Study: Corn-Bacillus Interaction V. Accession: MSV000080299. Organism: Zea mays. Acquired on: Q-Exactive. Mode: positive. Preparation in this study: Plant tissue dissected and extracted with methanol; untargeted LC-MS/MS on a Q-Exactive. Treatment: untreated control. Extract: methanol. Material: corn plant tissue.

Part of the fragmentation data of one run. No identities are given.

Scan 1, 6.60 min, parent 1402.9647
strong (>30%): 533.255 534.258 593.276 594.279 871.573 872.577
medium (5-30%): 459.226 460.232 592.268 595.282 873.587
weak (<5%): 535.274

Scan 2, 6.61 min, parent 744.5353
strong (>30%): 195.003 744.540
medium (5-30%): 89.060 102.069 117.092 146.096 308.153 684.532
weak (<5%): 80.055 124.081 184.075 460.273 573.405 573.494

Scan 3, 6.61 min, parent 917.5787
strong (>30%): 503.244 504.247 552.273 565.245 579.261 580.265 607.255 639.282 640.285 917.579
medium (5-30%): 465.229 521.255 566.248 885.552

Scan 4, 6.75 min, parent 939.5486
strong (>30%): 556.196 557.198 629.228 630.230
medium (5-30%): 497.182 498.183 558.194 567.248 569.218 570.219 597.218 631.228 661.263
weak (<5%): 571.232

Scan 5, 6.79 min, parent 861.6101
strong (>30%): 535.234 582.286 583.292
medium (5-30%): 449.202 463.214 464.226 475.220 536.248 537.253 551.273 552.281 584.297 635.475 636.481

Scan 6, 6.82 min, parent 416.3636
strong (>30%): 151.075 416.365
medium (5-30%): 150.068 152.081 191.107
weak (<5%): 164.083 177.091 192.110

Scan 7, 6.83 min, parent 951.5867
strong (>30%): 107.049 163.112 538.225 563.230 597.236 598.239 951.578
medium (5-30%): 495.248 539.238 580.242 581.247 619.302 672.290 673.295

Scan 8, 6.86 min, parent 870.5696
strong (>30%): 533.255 592.268 593.276
medium (5-30%): 459.217 460.224 461.232 534.258 594.279
weak (<5%): 519.239
